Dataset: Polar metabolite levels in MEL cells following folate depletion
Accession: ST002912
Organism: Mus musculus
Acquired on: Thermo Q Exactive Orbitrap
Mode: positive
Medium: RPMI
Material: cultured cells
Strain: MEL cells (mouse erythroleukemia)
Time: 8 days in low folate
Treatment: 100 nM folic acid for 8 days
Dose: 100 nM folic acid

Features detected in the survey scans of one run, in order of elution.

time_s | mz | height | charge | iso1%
106 | 304.299 | 1.3e5 | - | -
106 | 484.384 | 1.2e5 | - | -
106 | 378.357 | 1.2e5 | - | -
106 | 448.326 | 1.2e5 | - | -
106 | 465.343 | 1.1e5 | - | -
106 | 533.385 | 1.3e5 | - | -
107 | 675.542 | 5.5e5 | - | -
107 | 332.206 | 5.2e5 | 1 | 9
107 | 279.159 | 4.2e5 | 1 | 10
107 | 664.526 | 3.8e5 | - | -
107 | 391.341 | 3.8e5 | 1 | 36
107 | 437.312 | 3.4e5 | 1 | 12
107 | 755.574 | 3.2e5 | - | -
107 | 358.368 | 3.0e5 | - | -
107 | 538.386 | 2.8e5 | - | -
107 | 387.192 | 2.4e5 | - | -
107 | 536.371 | 2.3e5 | - | -
107 | 707.574 | 2.3e5 | - | -
107 | 726.505 | 2.2e5 | - | -
107 | 463.418 | 2.2e5 | - | -
107 | 526.313 | 2.1e5 | - | -
107 | 508.303 | 2.0e5 | - | -
107 | 401.341 | 1.8e5 | - | -
107 | 490.375 | 1.8e5 | 1 | 21
107 | 399.394 | 1.7e5 | - | -
107 | 358.295 | 1.6e5 | - | -
107 | 548.371 | 1.6e5 | - | -
107 | 357.356 | 1.5e5 | - | -
107 | 502.373 | 1.5e5 | - | -
107 | 391.230 | 1.4e5 | - | -
107 | 466.174 | 1.3e5 | - | -
108 | 372.065 | 5.2e5 | 1 | 7
108 | 343.188 | 3.5e5 | - | -
108 | 330.263 | 2.9e5 | - | -
108 | 350.326 | 1.6e5 | - | -
108 | 381.340 | 1.6e5 | - | -
108 | 294.206 | 6.4e4 | - | -
108 | 287.148 | 5.5e4 | - | -
109 | 812.669 | 7.5e5 | - | -
109 | 299.161 | 6.7e5 | - | -
109 | 316.320 | 3.9e5 | 1 | 11
109 | 585.270 | 3.6e5 | - | -
109 | 344.219 | 3.5e5 | - | -
109 | 651.441 | 2.9e5 | - | -
109 | 880.584 | 2.3e5 | - | -
109 | 432.237 | 2.3e5 | - | -
109 | 729.559 | 1.9e5 | - | -
109 | 364.342 | 1.8e5 | - | -
109 | 422.383 | 1.8e5 | - | -
109 | 524.299 | 1.8e5 | - | -
109 | 277.199 | 1.6e5 | - | -
109 | 360.180 | 1.6e5 | - | -
109 | 540.330 | 1.4e5 | - | -
109 | 472.340 | 1.4e5 | - | -
109 | 396.294 | 1.4e5 | - | -
109 | 274.256 | 1.4e5 | - | -
109 | 344.279 | 1.3e5 | - | -
109 | 442.337 | 1.3e5 | - | -
109 | 432.368 | 1.2e5 | - | -
109 | 286.212 | 1.2e5 | - | -
109 | 438.405 | 1.1e5 | - | -
109 | 463.327 | 1.1e5 | - | -
109 | 505.411 | 1.1e5 | - | -
109 | 388.245 | 6.6e4 | - | -
109 | 538.423 | 6.2e4 | - | -
110 | 528.272 | 4.5e5 | 1 | 31
110 | 547.359 | 3.6e5 | - | -
110 | 802.625 | 2.7e5 | - | -
110 | 91.743 | 2.6e5 | - | -
110 | 464.313 | 2.2e5 | - | -
110 | 378.322 | 1.8e5 | - | -
110 | 408.310 | 1.7e5 | - | -
110 | 404.221 | 1.6e5 | 1 | 19
110 | 382.295 | 1.4e5 | - | -
110 | 358.200 | 1.4e5 | - | -
110 | 406.294 | 1.3e5 | - | -
110 | 424.326 | 1.3e5 | - | -
110 | 374.253 | 1.3e5 | - | -
110 | 509.343 | 1.3e5 | - | -
110 | 537.374 | 1.3e5 | - | -
110 | 300.201 | 1.3e5 | - | -
110 | 322.237 | 1.2e5 | - | -
110 | 502.293 | 4.6e5 | - | -
110 | 360.310 | 1.5e5 | - | -
112 | 228.149 | 7.5e5 | - | -
112 | 380.336 | 5.8e5 | - | -
112 | 799.669 | 5.2e5 | - | -
112 | 356.243 | 5.0e5 | 1 | 25
112 | 550.387 | 4.5e5 | - | -
112 | 460.269 | 3.4e5 | - | -
112 | 352.305 | 3.4e5 | - | -
112 | 324.216 | 2.8e5 | - | -
112 | 372.238 | 2.8e5 | - | -
112 | 842.660 | 2.7e5 | - | -
112 | 288.253 | 2.6e5 | - | -
112 | 498.282 | 2.6e5 | - | -
112 | 601.334 | 2.5e5 | - | -
112 | 759.604 | 2.4e5 | - | -
112 | 359.164 | 2.0e5 | - | -
112 | 452.394 | 1.5e5 | - | -
112 | 370.295 | 1.4e5 | - | -
112 | 294.150 | 1.4e5 | - | -
112 | 344.243 | 1.3e5 | - | -
112 | 294.263 | 1.3e5 | - | -
112 | 428.372 | 1.3e5 | - | -
112 | 398.289 | 1.3e5 | - | -
112 | 496.302 | 1.2e5 | - | -
112 | 359.204 | 1.1e5 | - | -
112 | 356.352 | 5.0e5 | - | -
112 | 256.180 | 2.8e5 | - | -
112 | 500.277 | 1.4e5 | - | -
112 | 354.336 | 1.3e5 | - | -
113 | 546.355 | 7.4e5 | - | -
113 | 785.649 | 6.6e5 | - | -
113 | 454.292 | 5.2e5 | 1 | 36
113 | 466.329 | 5.1e5 | 1 | 28
113 | 509.379 | 5.0e5 | - | -
113 | 517.330 | 3.9e5 | - | -
113 | 311.185 | 3.5e5 | - | -
113 | 280.175 | 3.2e5 | - | -
113 | 290.142 | 3.0e5 | - | -
113 | 163.075 | 2.9e5 | - | -
113 | 415.211 | 2.2e5 | - | -
113 | 384.295 | 2.2e5 | - | -
113 | 506.360 | 1.9e5 | - | -
113 | 274.257 | 1.8e5 | - | -
113 | 484.366 | 1.8e5 | - | -
113 | 400.305 | 1.7e5 | - | -
113 | 364.196 | 1.6e5 | - | -
113 | 350.217 | 1.6e5 | - | -
113 | 316.211 | 1.6e5 | - | -
113 | 346.222 | 1.5e5 | - | -
113 | 648.627 | 1.5e5 | - | -
113 | 302.232 | 1.5e5 | - | -
113 | 332.242 | 1.5e5 | - | -
113 | 269.211 | 1.5e5 | - | -
113 | 450.306 | 1.5e5 | - | -
113 | 354.285 | 1.5e5 | - | -
113 | 480.272 | 1.4e5 | - | -
113 | 540.831 | 1.4e5 | - | -
113 | 332.279 | 1.4e5 | - | -
113 | 294.227 | 1.3e5 | - | -
113 | 424.305 | 1.3e5 | - | -
113 | 279.180 | 1.3e5 | - | -
113 | 380.279 | 1.2e5 | - | -
113 | 372.274 | 1.2e5 | - | -
113 | 360.238 | 1.2e5 | - | -
113 | 376.305 | 3.0e5 | - | -
113 | 320.170 | 2.4e5 | - | -
113 | 331.340 | 7.1e4 | - | -
113 | 392.228 | 5.9e4 | - | -
114 | 102.128 | 4.6e5 | - | -
114 | 309.227 | 3.5e5 | - | -
114 | 348.201 | 3.2e5 | - | -
114 | 280.211 | 2.6e5 | - | -
114 | 235.154 | 2.4e5 | - | -
114 | 255.159 | 1.8e5 | - | -
114 | 361.273 | 1.7e5 | - | -
114 | 362.217 | 1.6e5 | - | -
114 | 116.053 | 1.6e5 | - | -
114 | 357.236 | 1.3e5 | - | -
114 | 370.280 | 1.3e5 | - | -
114 | 263.149 | 1.2e5 | - | -
114 | 396.331 | 1.2e5 | - | -
115 | 480.308 | 6.5e5 | 1 | 32
115 | 284.221 | 6.0e5 | 1 | 23
115 | 542.324 | 2.6e5 | - | -
115 | 464.283 | 2.4e5 | 1 | 20
115 | 288.180 | 1.5e5 | - | -
115 | 356.264 | 1.4e5 | - | -
115 | 496.308 | 7.7e4 | - | -
115 | 416.249 | 6.1e4 | - | -
116 | 510.355 | 6.5e5 | 1 | 37
116 | 192.138 | 4.7e5 | - | -
116 | 329.279 | 4.3e5 | 1 | 31
116 | 608.386 | 3.8e5 | - | -
116 | 331.204 | 3.5e5 | - | -
116 | 518.320 | 2.8e5 | 1 | 41
116 | 521.342 | 2.7e5 | - | -
116 | 308.206 | 2.7e5 | - | -
116 | 266.196 | 1.9e5 | - | -
116 | 284.185 | 1.7e5 | - | -
116 | 328.321 | 1.7e5 | - | -
116 | 500.304 | 1.6e5 | - | -
116 | 492.308 | 1.6e5 | - | -
116 | 326.253 | 1.4e5 | - | -
116 | 372.222 | 1.4e5 | - | -
116 | 304.211 | 1.4e5 | - | -
116 | 400.341 | 1.4e5 | - | -
116 | 353.305 | 1.3e5 | - | -
116 | 444.331 | 1.2e5 | - | -
116 | 452.313 | 1.2e5 | - | -
116 | 335.279 | 1.1e5 | - | -
116 | 526.292 | 1.1e5 | - | -
116 | 264.180 | 7.4e5 | - | -
116 | 300.216 | 5.4e5 | - | -
116 | 346.258 | 1.3e5 | - | -
116 | 318.227 | 1.1e5 | - | -
117 | 438.297 | 5.8e5 | 1 | 26
117 | 480.344 | 5.7e5 | - | -
117 | 564.358 | 5.5e5 | - | -
117 | 330.336 | 4.8e5 | - | -
117 | 234.133 | 4.7e5 | - | -
117 | 469.311 | 4.4e5 | - | -
117 | 508.340 | 4.2e5 | - | -
117 | 296.243 | 2.3e5 | - | -
117 | 270.206 | 1.9e5 | - | -
117 | 304.248 | 1.7e5 | - | -
117 | 452.277 | 1.6e5 | - | -
117 | 260.131 | 1.6e5 | - | -
117 | 306.191 | 1.6e5 | - | -
117 | 334.222 | 1.5e5 | - | -
117 | 329.152 | 1.5e5 | - | -
117 | 274.165 | 1.1e5 | - | -
117 | 536.407 | 1.0e5 | - | -
118 | 276.138 | 3.7e5 | - | -
118 | 328.196 | 2.0e5 | - | -
118 | 295.211 | 6.3e4 | - | -
119 | 262.164 | 4.7e5 | - | -
119 | 225.196 | 3.5e5 | - | -
119 | 318.191 | 2.4e5 | - | -
119 | 265.191 | 2.4e5 | - | -
119 | 207.159 | 2.1e5 | - | -
119 | 258.116 | 2.1e5 | - | -
119 | 448.363 | 1.5e5 | - | -
119 | 317.189 | 1.4e5 | - | -
119 | 379.249 | 1.3e5 | - | -
119 | 278.159 | 1.3e5 | - | -
119 | 336.238 | 1.3e5 | - | -
119 | 543.327 | 1.2e5 | - | -
119 | 408.222 | 1.2e5 | - | -
119 | 336.201 | 1.1e5 | - | -
119 | 503.296 | 1.1e5 | - | -
119 | 288.217 | 1.0e5 | - | -
119 | 376.234 | 1.0e5 | - | -
119 | 330.227 | 1.2e5 | - | -
120 | 284.170 | 5.0e5 | - | -
120 | 204.105 | 4.8e5 | - | -
120 | 237.196 | 3.3e5 | - | -
120 | 212.201 | 3.1e5 | - | -
120 | 709.546 | 1.6e5 | - | -
120 | 301.293 | 1.6e5 | - | -
120 | 352.233 | 1.5e5 | - | -
120 | 290.196 | 1.5e5 | - | -
120 | 258.242 | 1.4e5 | - | -
120 | 312.201 | 1.3e5 | - | -
120 | 84.732 | 1.3e5 | - | -
120 | 303.300 | 1.3e5 | - | -
120 | 282.191 | 1.3e5 | - | -
120 | 257.222 | 1.2e5 | - | -
120 | 496.377 | 1.8e5 | 1 | 15
122 | 261.253 | 6.1e5 | - | -
122 | 242.175 | 5.7e5 | - | -
122 | 240.144 | 3.7e5 | - | -
122 | 324.165 | 3.5e5 | - | -
122 | 352.196 | 2.7e5 | - | -
122 | 195.174 | 1.9e5 | - | -
122 | 274.201 | 1.9e5 | - | -
122 | 365.301 | 1.7e5 | - | -
122 | 294.191 | 1.7e5 | - | -
122 | 364.233 | 1.5e5 | - | -
122 | 96.081 | 1.5e5 | - | -
122 | 298.186 | 1.5e5 | - | -
122 | 516.302 | 1.4e5 | - | -
122 | 504.339 | 1.4e5 | - | -
122 | 481.348 | 1.4e5 | - | -
122 | 676.489 | 1.3e5 | - | -
122 | 338.217 | 1.3e5 | - | -
122 | 306.227 | 1.2e5 | - | -
122 | 371.228 | 1.1e5 | - | -
122 | 258.206 | 1.0e5 | - | -
122 | 281.195 | 1.0e5 | - | -
122 | 454.328 | 9.7e4 | - | -
123 | 237.169 | 4.6e5 | - | -
123 | 223.117 | 3.5e5 | - | -
123 | 495.379 | 2.8e5 | - | -
123 | 268.175 | 2.5e5 | - | -
123 | 254.160 | 1.8e5 | - | -
123 | 155.107 | 1.7e5 | - | -
123 | 371.326 | 1.4e5 | - | -
123 | 440.277 | 1.4e5 | - | -
123 | 433.314 | 1.2e5 | - | -
123 | 282.227 | 1.1e5 | - | -
123 | 342.227 | 1.1e5 | - | -
123 | 366.248 | 9.5e4 | - | -
123 | 460.311 | 9.4e4 | - | -
123 | 466.292 | 9.3e4 | - | -
123 | 358.222 | 9.2e4 | - | -
123 | 472.275 | 9.0e4 | - | -
123 | 339.180 | 8.8e4 | - | -
125 | 181.170 | 7.3e5 | - | -
125 | 343.295 | 6.8e5 | 1 | 22
125 | 146.118 | 6.1e5 | - | -
125 | 172.133 | 5.8e5 | - | -
125 | 450.321 | 5.0e5 | 1 | 24
125 | 308.170 | 4.9e5 | 1 | 19
125 | 280.139 | 3.4e5 | - | -
125 | 116.107 | 2.3e5 | - | -
125 | 198.185 | 2.1e5 | - | -
125 | 301.284 | 2.0e5 | - | -
125 | 887.562 | 1.6e5 | - | -
125 | 263.112 | 1.6e5 | - | -
125 | 282.279 | 1.6e5 | - | -
125 | 317.279 | 1.4e5 | - | -
125 | 274.274 | 1.3e5 | - | -
125 | 258.170 | 1.1e5 | - | -
125 | 266.173 | 1.0e5 | - | -
125 | 322.222 | 9.6e4 | - | -
125 | 445.312 | 8.5e4 | - | -
125 | 312.237 | 8.2e4 | - | -
125 | 390.285 | 1.9e5 | - | -
125 | 512.334 | 1.6e5 | - | -
126 | 180.102 | 7.3e5 | - | -
126 | 432.310 | 3.2e5 | - | -
126 | 285.181 | 1.8e5 | - | -
126 | 467.347 | 1.7e5 | - | -
126 | 416.285 | 1.6e5 | - | -
126 | 414.300 | 1.6e5 | 1 | 19
126 | 302.305 | 1.6e5 | - | -
126 | 313.176 | 1.4e5 | - | -
126 | 350.210 | 1.3e5 | - | -
126 | 305.153 | 1.2e5 | - | -
126 | 294.154 | 1.1e5 | - | -
126 | 311.148 | 1.1e5 | - | -
126 | 267.180 | 1.1e5 | - | -
126 | 252.144 | 1.0e5 | - | -
126 | 400.243 | 8.6e4 | - | -
126 | 472.302 | 8.2e4 | - | -
126 | 348.274 | 8.1e4 | - | -
126 | 322.186 | 8.1e4 | - | -
126 | 266.222 | 3.7e5 | 1 | 7
127 | 238.201 | 5.1e5 | - | -
127 | 286.165 | 4.2e5 | - | -
127 | 223.154 | 2.7e5 | - | -
127 | 327.201 | 2.2e5 | - | -
127 | 298.274 | 2.1e5 | - | -
127 | 258.133 | 1.9e5 | - | -
127 | 131.118 | 1.2e5 | - | -
127 | 279.170 | 1.1e5 | - | -
127 | 286.274 | 9.9e4 | - | -
127 | 657.234 | 9.3e4 | - | -
127 | 494.267 | 9.0e4 | - | -
127 | 294.227 | 8.0e4 | - | -
128 | 350.181 | 1.2e5 | - | -
129 | 164.074 | 5.9e5 | - | -
129 | 212.164 | 5.2e5 | - | -
129 | 245.186 | 3.6e5 | - | -
129 | 372.259 | 3.3e5 | - | -
129 | 272.258 | 1.9e5 | 1 | 10
129 | 703.545 | 1.7e5 | - | -
129 | 358.233 | 1.5e5 | - | -
129 | 123.055 | 1.2e5 | - | -
129 | 211.180 | 1.0e5 | - | -
129 | 378.212 | 1.0e5 | - | -
129 | 310.186 | 9.7e4 | - | -
129 | 253.164 | 9.7e4 | - | -
129 | 314.196 | 9.3e4 | - | -
129 | 516.274 | 8.7e4 | - | -
129 | 356.279 | 8.5e4 | - | -
129 | 418.264 | 8.2e4 | - | -
129 | 292.175 | 8.1e4 | - | -
129 | 275.232 | 5.4e5 | 1 | 20
129 | 450.270 | 1.1e5 | - | -
129 | 534.312 | 1.1e5 | - | -
129 | 321.148 | 1.1e5 | - | -
129 | 453.343 | 9.5e4 | - | -
130 | 273.253 | 6.9e5 | - | -
130 | 142.123 | 4.4e5 | - | -
130 | 478.301 | 4.1e5 | 1 | 23
130 | 214.180 | 3.4e5 | - | -
130 | 380.255 | 2.8e5 | 1 | 7
130 | 316.284 | 2.6e5 | - | -
130 | 315.264 | 2.5e5 | - | -
130 | 156.138 | 2.4e5 | - | -
130 | 324.201 | 1.8e5 | - | -
130 | 526.258 | 1.8e5 | 1 | 22
130 | 269.222 | 1.4e5 | - | -
130 | 298.185 | 1.4e5 | - | -
130 | 84.396 | 1.3e5 | - | -
130 | 326.197 | 1.3e5 | - | -
130 | 158.118 | 1.3e5 | - | -
130 | 378.239 | 1.1e5 | - | -
130 | 407.311 | 1.1e5 | - | -
130 | 292.211 | 9.0e4 | - | -
131 | 344.206 | 1.8e5 | - | -
131 | 371.181 | 1.6e5 | - | -
131 | 514.258 | 9.7e4 | - | -
132 | 362.253 | 6.0e5 | 1 | 17
132 | 219.113 | 4.8e5 | - | -
132 | 218.084 | 3.7e5 | - | -
132 | 174.149 | 3.6e5 | - | -
132 | 209.138 | 3.4e5 | - | -
132 | 446.259 | 2.8e5 | - | -
132 | 202.086 | 2.6e5 | - | -
132 | 245.222 | 2.6e5 | - | -
132 | 231.170 | 2.6e5 | - | -
132 | 246.170 | 2.5e5 | - | -
132 | 216.159 | 2.1e5 | - | -
132 | 230.140 | 2.1e5 | - | -
132 | 229.154 | 2.1e5 | - | -
